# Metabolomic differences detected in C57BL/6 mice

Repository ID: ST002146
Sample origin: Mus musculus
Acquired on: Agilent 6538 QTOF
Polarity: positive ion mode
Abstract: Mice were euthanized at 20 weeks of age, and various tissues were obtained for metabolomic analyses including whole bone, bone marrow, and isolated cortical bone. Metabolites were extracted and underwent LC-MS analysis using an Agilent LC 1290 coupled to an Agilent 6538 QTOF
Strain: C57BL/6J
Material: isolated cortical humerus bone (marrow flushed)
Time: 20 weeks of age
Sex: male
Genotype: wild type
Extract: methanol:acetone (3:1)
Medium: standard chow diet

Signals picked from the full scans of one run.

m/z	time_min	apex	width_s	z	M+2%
1017.667	7.00	1.6e3	5	-	-
1019.686	7.00	1.4e3	7	-	-
611.314	7.00	1.3e3	10	-	-
193.996	7.00	1.2e3	15	-	-
222.014	7.00	1.1e3	8	-	-
279.642	7.02	7.3e3	10	-	-
111.513	7.02	7.2e3	12	-	-
237.987	7.02	7.0e3	12	-	-
316.021	7.02	5.9e3	11	1	-
313.029	7.02	4.3e3	14	-	-
259.652	7.02	4.0e3	7	-	-
1037.642	7.02	3.9e3	5	-	-
280.073	7.02	3.6e3	14	-	-
558.285	7.02	3.2e3	8	-	-
156.513	7.02	3.0e3	11	-	-
295.188	7.02	2.8e3	10	-	-
527.304	7.02	2.7e3	5	-	-
600.264	7.02	2.4e3	11	-	-
535.795	7.02	2.3e3	4	-	-
540.304	7.02	2.2e3	8	-	-
149.935	7.02	2.1e3	29	-	-
559.296	7.02	1.9e3	10	-	-
644.188	7.02	1.6e3	5	-	-
335.159	7.02	1.5e3	12	-	-
654.290	7.02	1.5e3	7	-	-
318.604	7.02	1.5e3	10	-	-
661.247	7.02	1.4e3	7	-	-
221.221	7.02	1.2e3	7	-	-
580.281	7.05	7.2e3	7	1	-
515.306	7.05	6.1e3	7	-	-
275.626	7.05	6.1e3	8	2	-
603.292	7.05	5.7e3	10	-	-
991.660	7.05	5.5e3	7	-	-
478.320	7.05	5.0e3	8	-	-
459.241	7.05	4.8e3	8	-	-
597.268	7.05	4.1e3	10	-	-
282.014	7.05	2.9e3	15	-	-
258.638	7.05	2.7e3	5	-	-
162.943	7.05	2.4e3	14	-	-
296.050	7.05	2.4e3	8	-	-
1098.616	7.05	2.4e3	7	-	-
618.239	7.05	2.2e3	4	-	-
313.590	7.05	2.1e3	7	-	-
613.251	7.05	2.0e3	8	-	-
599.259	7.05	2.0e3	12	-	-
109.099	7.05	1.7e3	8	-	-
315.026	7.05	1.7e3	16	-	-
289.119	7.05	1.6e3	106	-	-
116.069	7.07	3.7e3	27	-	-
317.606	7.07	2.4e3	8	-	-
276.632	7.07	1.7e3	7	-	-
273.661	7.11	6.5e3	7	2	-
623.864	7.11	4.9e3	7	-	-
490.283	7.11	4.3e3	8	-	-
288.014	7.11	3.1e3	16	-	-
176.113	7.11	3.0e3	20	-	-
425.224	7.11	3.0e3	5	3	-
133.036	7.11	3.0e3	30	-	-
634.331	7.11	2.2e3	5	2	-
172.952	7.11	2.0e3	46	-	-
198.121	7.14	7.6e3	20	-	-
147.087	7.14	6.4e3	290	-	-
236.076	7.14	5.8e3	25	-	-
146.064	7.14	5.4e3	33	-	-
151.935	7.14	1.3e3	56	-	-
274.669	7.14	1.1e3	8	-	-
584.327	7.16	1.4e3	8	-	-
633.333	7.16	1.2e3	14	-	-
196.855	7.16	1.2e3	15	-	-
265.008	7.16	1.1e3	34	-	-
268.638	7.18	3.0e3	4	-	-
117.957	7.18	2.8e3	45	-	-
121.964	7.18	1.8e3	40	-	-
290.013	7.18	1.7e3	18	-	-
417.216	7.18	1.5e3	14	-	-
149.935	7.21	2.8e3	25	-	-
215.119	7.21	1.2e3	15	-	-
135.102	7.21	1.2e3	30	-	-
806.566	7.21	1.2e3	14	-	-
116.947	7.25	2.6e3	25	-	-
221.102	7.25	2.3e3	26	-	-
524.369	7.25	1.2e3	12	-	-
340.862	7.25	1.1e3	8	-	-
220.854	7.27	3.4e3	23	-	-
194.854	7.27	1.8e3	33	-	-
550.750	7.27	1.6e3	11	-	-
238.830	7.27	1.4e3	19	-	-
113.105	7.30	1.7e3	14	-	-
210.830	7.30	1.6e3	16	-	-
168.856	7.30	1.5e3	22	-	-
648.352	7.32	7.7e3	10	1	-
439.900	7.32	4.7e3	5	-	-
125.984	7.32	4.0e3	99	-	-
166.133	7.32	3.2e3	19	-	-
645.875	7.32	2.8e3	7	-	-
130.998	7.32	2.0e3	82	-	-
292.869	7.32	1.9e3	10	-	-
127.971	7.32	1.8e3	44	-	-
123.962	7.34	5.5e3	23	-	-
615.345	7.34	2.5e3	8	-	-
191.856	7.34	1.6e3	22	-	-
440.564	7.34	1.3e3	8	-	-
220.860	7.36	4.2e3	15	-	-
104.954	7.36	2.9e3	52	-	-
234.880	7.36	1.4e3	41	-	-
309.159	7.36	1.3e3	8	-	-
114.955	7.39	6.6e3	53	-	-
108.957	7.39	2.8e3	10	-	-
111.073	7.39	2.7e3	12	-	-
116.069	7.39	2.5e3	8	-	-
161.101	7.39	2.0e3	99	-	-
226.948	7.39	1.4e3	16	-	-
262.129	7.39	1.4e3	10	-	-
157.075	7.39	1.2e3	10	-	-
199.125	7.39	1.1e3	15	-	-
206.885	7.41	2.1e3	8	-	-
158.946	7.41	1.4e3	18	-	-
164.139	7.41	1.3e3	63	-	-
243.893	7.43	1.5e3	45	-	-
334.841	7.43	1.4e3	16	-	-
141.953	7.46	6.6e3	172	-	-
308.841	7.46	1.9e3	23	-	-
112.072	7.46	1.5e3	11	-	-
262.918	7.46	1.2e3	31	-	-
323.221	7.46	1.2e3	18	-	-
217.097	7.48	4.4e3	26	-	-
178.884	7.48	3.7e3	23	-	-
163.966	7.48	1.3e3	41	-	-
670.365	7.50	5.0e3	8	2	-
150.933	7.50	1.9e3	83	-	-
272.873	7.50	1.8e3	52	-	-
138.965	7.50	1.8e3	18	-	-
667.891	7.50	1.7e3	7	2	-
242.126	7.50	1.2e3	20	-	-
454.906	7.52	3.2e3	7	-	-
221.874	7.52	2.8e3	65	-	-
305.154	7.52	2.1e3	35	-	-
222.854	7.52	2.0e3	35	-	-
117.957	7.52	1.8e3	75	-	-
216.918	7.52	1.7e3	49	-	-
164.871	7.52	1.1e3	22	-	-
104.951	7.55	1.9e3	10	-	-
204.884	7.57	6.3e3	75	-	-
120.968	7.57	4.9e3	8	-	-
142.974	7.57	4.6e3	290	-	-
144.923	7.57	2.4e3	22	-	-
193.967	7.57	1.9e3	12	-	-
263.104	7.57	1.3e3	42	-	-
149.940	7.59	2.1e3	7	-	-
200.034	7.59	1.3e3	34	-	-
413.261	7.59	1.2e3	46	-	-
195.875	7.59	1.2e3	57	-	-
162.916	7.61	5.2e3	121	-	-
178.889	7.61	3.3e3	8	-	-
246.857	7.61	3.0e3	90	-	-
232.886	7.61	2.4e3	40	-	-
237.001	7.61	1.8e3	22	-	-
334.847	7.61	1.5e3	10	-	-
189.134	7.61	1.4e3	26	-	-
228.891	7.61	1.3e3	34	-	-
115.975	7.64	7.1e3	82	-	-
143.995	7.64	5.8e3	106	-	-
120.964	7.64	5.5e3	20	-	-
140.915	7.64	3.6e3	61	-	-
318.871	7.64	2.2e3	54	-	-
282.902	7.64	1.6e3	33	-	-
226.948	7.64	1.2e3	18	-	-
212.100	7.66	3.2e3	22	-	-
324.886	7.66	1.6e3	63	-	-
128.140	7.66	1.5e3	12	-	-
135.102	7.66	1.3e3	42	-	-
126.101	7.70	4.2e3	27	-	-
692.378	7.70	3.5e3	8	2	-
248.049	7.70	2.2e3	20	-	-
285.089	7.70	1.8e3	71	-	-
170.087	7.73	6.2e3	50	-	-
153.060	7.73	3.5e3	26	-	-
469.583	7.73	2.7e3	7	-	-
536.238	7.73	2.6e3	14	-	-
149.935	7.73	2.3e3	67	-	-
295.188	7.73	1.7e3	41	-	-
161.977	7.73	1.6e3	31	-	-
134.924	7.73	1.5e3	15	-	-
237.006	7.73	1.3e3	19	-	-
191.072	7.75	3.5e3	38	-	-
111.943	7.77	7.0e3	11	-	-
305.148	7.77	1.9e3	10	-	-
151.126	7.77	1.6e3	41	-	-
334.841	7.77	1.4e3	46	-	-
126.097	7.80	3.5e3	8	-	-
159.965	7.80	2.1e3	35	-	-
285.271	7.80	1.6e3	30	-	-
192.908	7.80	1.2e3	34	-	-
123.962	7.82	6.6e3	35	-	-
220.854	7.82	3.3e3	25	-	-
222.854	7.82	2.0e3	15	-	-
152.901	7.82	1.7e3	18	-	-
161.981	7.82	1.4e3	20	-	-
178.884	7.84	3.4e3	34	-	-
227.111	7.84	2.0e3	54	-	-
186.898	7.84	1.4e3	54	-	-
335.860	7.86	1.2e3	49	-	-
116.947	7.89	2.8e3	22	-	-
185.053	7.89	2.3e3	12	-	-
714.896	7.89	2.2e3	7	-	-
189.154	7.89	1.5e3	34	-	-
483.927	7.91	5.6e3	8	3	-
172.856	7.91	1.8e3	38	-	-
168.111	7.93	3.6e3	44	-	-
111.940	7.95	6.3e3	31	-	-
231.905	7.95	5.3e3	90	-	-
153.060	7.98	3.0e3	20	-	-
141.134	7.98	1.5e3	11	-	-
238.997	8.00	4.9e3	29	-	-
254.965	8.00	1.7e3	19	-	-
179.904	8.00	1.2e3	25	-	-
322.946	8.02	1.3e3	25	-	-
161.977	8.05	1.7e3	40	-	-
498.930	8.07	3.2e3	7	-	-
223.030	8.07	2.8e3	29	-	-
132.075	8.07	1.9e3	45	-	-
736.406	8.07	1.9e3	8	2	-
292.875	8.07	1.7e3	45	-	-
133.072	8.07	1.3e3	38	-	-
285.276	8.07	1.3e3	10	-	-
176.141	8.07	1.3e3	40	-	-
298.875	8.07	1.2e3	11	-	-
222.859	8.07	1.1e3	10	-	-
338.919	8.09	1.3e3	23	-	-
126.965	8.11	6.6e3	11	-	-
245.013	8.11	2.8e3	26	-	-
153.064	8.11	2.1e3	23	-	-
132.099	8.14	1.5e3	8	-	-
192.859	8.14	1.4e3	14	-	-
174.874	8.14	1.3e3	35	-	-
129.929	8.14	1.3e3	25	-	-
218.869	8.14	1.2e3	19	-	-
129.933	8.16	1.3e3	25	-	-
144.923	8.18	2.1e3	27	-	-
178.103	8.18	1.9e3	10	-	-
134.891	8.18	1.6e3	11	-	-
292.869	8.18	1.5e3	14	-	-
241.882	8.18	1.4e3	38	-	-
200.852	8.18	1.2e3	31	-	-
194.932	8.18	1.1e3	14	-	-
198.121	8.20	2.1e3	40	-	-
236.830	8.20	1.8e3	45	-	-
532.170	8.20	1.4e3	10	-	-
129.098	8.20	1.3e3	72	-	-
413.254	8.20	1.3e3	11	-	-
120.964	8.23	6.1e3	14	-	-
139.104	8.23	3.2e3	10	-	-
513.279	8.27	4.5e3	8	3	-
191.856	8.27	1.5e3	10	-	-
437.190	8.27	1.2e3	33	-	-
217.097	8.30	3.6e3	14	-	-
206.885	8.30	1.4e3	18	-	-
126.961	8.32	6.8e3	20	-	-
353.086	8.32	2.5e3	8	-	-
168.887	8.32	1.1e3	26	-	-
217.103	8.34	4.2e3	29	-	-
121.964	8.34	1.6e3	46	-	-
355.279	8.34	1.1e3	16	-	-
160.982	8.39	3.6e3	331	-	-
186.898	8.41	1.2e3	10	-	-
141.957	8.43	4.6e3	22	-	-
527.951	8.43	4.4e3	7	3	-
172.861	8.45	2.0e3	31	-	-
526.298	8.45	1.6e3	10	3	-
213.886	8.45	1.5e3	10	-	-
292.875	8.48	1.4e3	16	-	-
164.139	8.48	1.1e3	20	-	-
120.968	8.50	5.9e3	64	-	-
248.893	8.50	2.6e3	93	-	-
108.957	8.52	5.8e3	166	-	-
139.104	8.52	3.1e3	14	-	-
116.947	8.52	2.2e3	18	-	-
157.895	8.52	1.4e3	23	-	-
175.915	8.52	1.4e3	60	-	-
110.941	8.54	4.8e3	148	-	-
107.947	8.57	7.5e3	143	-	-
214.136	8.57	2.6e3	16	-	-
227.111	8.57	1.2e3	10	-	-
243.893	8.57	1.1e3	5	-	-
282.902	8.57	1.1e3	54	-	-
285.271	8.57	1.1e3	16	-	-
161.101	8.59	1.7e3	16	-	-
543.291	8.61	1.4e3	10	-	-
305.148	8.64	2.0e3	16	-	-
305.154	8.68	2.2e3	78	-	-
144.990	8.68	1.6e3	15	-	-
126.961	8.70	5.1e3	10	-	-
179.904	8.70	1.5e3	44	-	-
139.100	8.75	2.9e3	12	-	-
285.276	8.75	1.5e3	34	-	-
557.299	8.77	3.4e3	7	3	-
172.856	8.77	1.9e3	20	-	-
298.875	8.77	1.2e3	16	-	-
301.134	8.79	1.2e3	16	-	-
244.072	8.79	1.2e3	12	-	-
106.062	8.82	1.4e3	34	-	-
205.905	8.84	3.8e3	121	-	-
128.960	8.84	2.6e3	20	-	-
206.885	8.84	1.2e3	20	-	-
161.977	8.86	1.7e3	34	-	-
213.886	8.86	1.6e3	22	-	-
231.905	8.89	5.2e3	89	-	-
201.883	8.89	2.9e3	121	-	-
148.105	8.89	2.1e3	10	-	-
178.884	8.89	1.5e3	53	-	-
324.886	8.89	1.1e3	23	-	-
137.106	8.91	4.8e3	138	-	-
571.976	8.93	3.1e3	5	3	-
115.975	8.95	6.5e3	49	-	-
111.940	8.98	6.2e3	60	-	-
222.854	8.98	1.3e3	15	-	-
217.097	9.00	3.7e3	19	-	-
128.956	9.02	2.6e3	10	-	-
262.918	9.04	1.7e3	95	-	-
241.877	9.04	1.7e3	27	-	-
172.856	9.07	2.1e3	41	-	-
130.998	9.09	1.4e3	25	-	-
353.263	9.09	1.3e3	33	-	-
164.925	9.11	1.2e3	12	-	-
120.964	9.14	5.8e3	44	-	-
245.095	9.14	1.9e3	52	-	-
305.148	9.18	2.4e3	7	-	-
243.936	9.18	1.6e3	23	-	-
278.886	9.18	1.4e3	30	-	-
168.887	9.20	1.1e3	7	-	-
106.062	9.20	1.1e3	22	-	-
184.070	9.23	2.1e3	19	-	-
132.899	9.23	1.8e3	45	-	-
123.962	9.25	5.4e3	19	-	-
601.329	9.25	2.8e3	5	3	-
134.891	9.25	2.1e3	52	-	-
280.084	9.27	5.5e3	11	-	-
152.901	9.32	1.5e3	74	-	-
117.957	9.32	1.2e3	48	-	-
173.076	9.32	1.2e3	44	-	-
213.139	9.32	1.1e3	38	-	-
166.128	9.34	2.3e3	97	-	-
226.158	9.36	1.7e3	23	-	-
198.121	9.36	1.2e3	15	-	-
126.965	9.38	4.6e3	8	-	-
141.957	9.41	4.7e3	15	-	-
217.103	9.41	4.0e3	10	1	-
221.874	9.41	1.4e3	42	-	-
150.933	9.41	1.1e3	23	-	-
616.001	9.43	1.6e3	10	-	-
178.103	9.43	1.2e3	12	-	-
126.961	9.45	4.7e3	38	-	-
213.886	9.45	2.4e3	29	-	-
334.841	9.45	1.3e3	16	-	-
148.110	9.52	2.6e3	68	-	-
161.101	9.52	1.5e3	44	-	-
198.125	9.52	1.3e3	15	-	-
285.276	9.52	1.3e3	20	-	-
285.271	9.54	1.6e3	49	-	-
123.962	9.57	4.8e3	30	-	-
128.948	9.57	2.4e3	34	-	-
130.155	9.57	1.6e3	49	-	-
478.754	9.57	1.5e3	10	-	-
215.083	9.57	1.4e3	23	-	-
267.113	9.57	1.1e3	26	-	-
226.152	9.59	1.6e3	20	-	-
121.964	9.59	1.5e3	7	-	-
217.097	9.61	4.1e3	22	-	-
126.089	9.61	1.7e3	29	-	-
289.119	9.63	1.4e3	10	-	-
175.915	9.66	1.9e3	16	-	-
243.936	9.70	1.5e3	40	-	-
259.898	9.73	1.1e3	16	-	-
645.690	9.73	1.1e3	12	-	-
107.947	9.75	4.6e3	11	-	-
141.953	9.75	4.0e3	60	-	-
254.860	9.75	1.2e3	11	-	-
158.946	9.77	1.4e3	8	-	-
301.134	9.77	1.3e3	97	-	-
133.072	9.79	1.3e3	34	-	-
216.918	9.79	1.2e3	33	-	-
197.891	9.82	1.6e3	31	-	-
289.119	9.82	1.3e3	22	-	-
353.263	9.82	1.2e3	35	-	-
120.968	9.88	4.3e3	16	-	-
175.915	9.88	1.4e3	45	-	-
217.103	9.91	4.5e3	33	-	-
241.877	9.91	2.0e3	44	-	-
660.362	9.91	1.2e3	5	-	-
172.856	9.95	1.8e3	14	-	-
193.923	9.95	1.7e3	8	-	-
265.881	9.95	1.5e3	16	-	-
134.887	9.98	1.7e3	12	-	-
120.964	10.00	4.3e3	20	-	-
353.256	10.02	1.7e3	10	-	-
132.099	10.02	1.3e3	12	-	-
305.154	10.04	1.9e3	86	-	-
197.886	10.04	1.3e3	20	-	-
121.086	10.07	1.8e3	18	-	-
194.932	10.07	1.6e3	46	-	-
